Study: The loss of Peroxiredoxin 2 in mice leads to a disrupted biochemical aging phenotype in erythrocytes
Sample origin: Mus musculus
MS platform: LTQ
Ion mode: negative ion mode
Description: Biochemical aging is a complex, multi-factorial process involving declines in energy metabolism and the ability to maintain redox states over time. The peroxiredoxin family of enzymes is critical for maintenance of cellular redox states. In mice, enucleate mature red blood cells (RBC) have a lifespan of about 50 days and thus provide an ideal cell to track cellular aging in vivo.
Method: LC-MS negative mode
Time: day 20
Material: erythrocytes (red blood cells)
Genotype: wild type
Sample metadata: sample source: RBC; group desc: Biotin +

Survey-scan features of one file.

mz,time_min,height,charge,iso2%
749.2,0.70,1.6e4,1,-
633.9,0.70,1.6e4,-,-
559.5,0.70,1.6e4,-,-
800.1,0.70,1.6e4,-,-
552.5,0.70,1.5e4,-,-
733.6,0.70,1.5e4,-,-
549.1,0.70,1.4e4,-,-
618.7,0.70,1.4e4,-,-
697.4,0.70,1.4e4,-,-
668.4,0.70,1.3e4,-,-
730.4,0.70,1.3e4,-,-
390.8,0.70,1.3e4,-,-
528.6,0.70,1.3e4,-,-
270.0,0.71,1.8e5,1,-
232.1,0.71,1.5e5,1,-
395.1,0.71,5.3e4,-,-
453.6,0.71,5.1e4,1,-
179.1,0.71,3.8e4,-,-
222.1,0.71,3.7e4,1,-
285.0,0.71,3.0e4,-,-
252.0,0.71,2.8e4,-,-
555.6,0.71,2.3e4,-,-
167.2,0.71,2.1e4,-,-
224.1,0.71,2.0e4,-,-
183.2,0.71,1.9e4,-,-
375.9,0.71,1.8e4,-,-
407.7,0.71,1.8e4,-,-
634.7,0.71,1.6e4,-,-
839.8,0.71,1.6e4,1,-
737.5,0.71,1.6e4,-,-
872.7,0.71,1.6e4,-,-
596.7,0.71,1.5e4,-,-
245.8,0.71,1.5e4,-,-
540.7,0.71,1.5e4,-,-
766.3,0.71,1.5e4,-,-
676.1,0.71,1.5e4,-,-
636.0,0.71,1.5e4,-,-
716.5,0.71,1.5e4,-,-
784.8,0.71,1.4e4,-,-
465.0,0.71,1.4e4,-,-
691.0,0.71,1.4e4,-,-
619.7,0.71,1.3e4,-,-
660.2,0.71,1.3e4,-,-
186.1,0.71,1.2e6,1,3
151.0,0.71,3.4e5,1,-
185.2,0.71,2.4e5,-,-
373.0,0.71,1.0e5,1,10
269.2,0.71,6.1e4,-,-
229.9,0.71,4.7e4,-,-
268.0,0.71,4.1e4,-,-
469.7,0.71,4.0e4,-,-
307.9,0.71,4.0e4,-,-
372.0,0.71,4.0e4,-,-
276.1,0.71,3.9e4,-,-
124.2,0.71,3.3e4,-,-
553.6,0.71,3.0e4,-,-
231.0,0.71,3.0e4,-,-
594.7,0.71,2.8e4,-,-
219.2,0.71,2.7e4,-,-
313.8,0.71,2.5e4,-,-
494.8,0.71,2.3e4,-,-
537.7,0.71,2.1e4,-,-
368.7,0.71,2.0e4,-,-
331.8,0.71,2.0e4,-,-
617.6,0.71,1.9e4,-,-
569.6,0.71,1.7e4,-,-
632.7,0.71,1.6e4,-,-
475.2,0.71,1.6e4,-,-
764.5,0.71,1.6e4,-,-
509.6,0.71,1.6e4,-,-
856.5,0.71,1.5e4,-,-
824.7,0.71,1.4e4,-,-
786.7,0.71,1.4e4,-,-
149.1,0.71,1.4e4,-,-
787.7,0.71,1.3e4,-,-
651.7,0.71,1.3e4,-,-
754.0,0.71,1.3e4,-,-
286.0,0.72,1.2e5,-,-
411.0,0.72,5.8e4,-,-
369.8,0.72,4.9e4,1,-
291.9,0.72,3.7e4,-,-
410.0,0.72,2.4e4,-,-
597.7,0.72,2.0e4,-,-
246.1,0.72,2.0e4,-,-
323.9,0.72,2.0e4,-,-
254.2,0.72,1.8e4,-,-
569.0,0.72,1.8e4,-,-
752.7,0.72,1.7e4,-,-
670.3,0.72,1.6e4,-,-
765.7,0.72,1.6e4,-,-
803.3,0.72,1.4e4,1,-
694.7,0.72,1.4e4,-,-
413.0,0.72,1.3e4,-,-
691.5,0.72,1.3e4,-,-
353.8,0.73,4.7e4,-,-
385.8,0.73,2.8e4,-,-
456.8,0.73,2.4e4,-,-
591.7,0.73,2.4e4,-,-
593.8,0.73,1.7e4,-,-
288.0,0.73,1.7e4,-,-
101.2,0.73,1.6e4,-,-
317.6,0.73,1.4e4,-,-
154.1,0.76,1.6e4,-,-
306.1,0.77,4.8e5,1,-
355.1,0.77,4.1e4,1,8
328.1,0.77,3.9e4,-,-
344.1,0.77,3.5e4,-,-
130.2,0.77,2.0e4,-,-
122.3,0.78,3.1e4,-,-
346.1,0.80,9.0e4,1,-
228.0,0.82,5.8e4,-,-
113.1,0.84,1.6e4,-,-
288.1,0.90,4.9e4,1,2
151.1,1.11,3.5e5,1,5
107.0,1.11,1.4e5,-,-
168.0,1.23,8.0e4,1,-
455.0,1.23,4.2e4,1,12
229.8,1.23,1.6e4,-,-
135.1,1.25,4.1e4,-,-
661.8,1.33,6.7e5,1,5
218.1,1.40,3.2e4,1,4
133.2,1.40,8.1e5,1,-
194.9,1.40,3.3e4,1,-
179.0,1.40,2.6e4,1,-
138.1,1.53,5.2e4,1,-
435.1,1.81,2.3e4,1,11
240.1,1.88,2.0e4,1,-
172.1,1.89,5.0e5,1,1
171.2,1.89,3.5e4,-,-
233.8,1.89,1.7e4,1,5
344.9,1.89,1.4e4,1,-
218.0,1.89,1.4e4,-,-
435.0,1.92,1.5e4,1,9
253.9,2.15,5.7e4,-,-
208.2,2.15,1.8e6,1,2
417.0,2.15,3.1e5,1,3
625.5,2.16,2.2e4,-,-
359.1,2.23,1.7e4,1,3
122.9,2.67,1.2e5,-,-
213.0,2.87,4.3e4,1,9
274.8,2.87,3.0e4,1,-
106.5,2.89,1.8e4,-,-
198.1,2.89,2.7e6,1,30
396.8,2.89,1.3e5,1,-
259.6,2.89,1.0e5,1,-
398.7,2.89,9.1e4,1,14
243.8,2.89,4.6e4,1,-
261.7,2.89,3.4e4,1,-
396.1,2.89,1.6e4,-,-
245.8,2.89,1.4e4,1,-
281.9,2.91,1.4e4,-,-
106.5,3.09,1.8e4,-,-
226.0,3.10,1.5e4,-,-
242.1,3.13,4.2e5,1,-
244.0,3.13,3.9e5,1,1
486.7,3.13,3.9e4,1,-
488.7,3.13,1.7e4,1,-
305.6,3.13,1.7e4,1,5
484.6,3.13,1.7e4,-,-
462.2,3.16,1.5e4,1,9
119.1,3.18,1.4e4,-,-
143.2,3.67,2.4e4,-,-
150.1,3.96,1.4e4,-,-
106.5,4.05,3.5e4,-,-
158.3,4.07,3.3e6,1,1
157.4,4.07,4.9e5,-,-
204.1,4.07,2.9e4,1,7
219.2,4.07,1.4e4,-,-
156.4,4.07,4.3e4,-,-
143.2,4.12,1.6e5,1,-
228.9,4.39,2.3e4,1,-
157.2,4.61,7.9e4,-,-
211.2,4.61,1.6e4,-,-
293.1,4.66,2.4e5,1,3
106.4,4.68,2.9e4,-,-
243.2,4.69,3.1e5,1,2
305.1,4.75,4.1e4,1,4
424.8,4.81,5.7e4,1,-
362.9,4.81,2.7e4,1,-
311.1,4.81,2.5e4,1,-
299.2,4.85,2.5e4,1,-
313.2,4.85,6.0e4,1,5
345.5,4.87,1.3e4,1,-
190.3,4.93,6.2e6,1,1
236.1,4.93,5.2e4,1,-
381.1,4.93,3.0e4,1,-
106.1,4.93,2.3e4,-,-
250.8,4.93,1.7e4,-,-
235.3,4.93,1.4e4,-,-
189.6,4.93,1.6e6,-,-
188.5,4.93,1.7e5,-,-
257.2,4.93,2.1e4,-,-
187.3,4.94,1.4e4,-,-
171.2,4.96,5.1e4,-,-
645.0,5.01,2.6e4,1,-
474.7,5.01,6.0e4,1,-
339.2,5.01,2.1e4,1,-
412.9,5.02,2.7e4,1,-
257.2,5.05,2.0e4,1,-
407.3,5.06,2.7e4,-,-
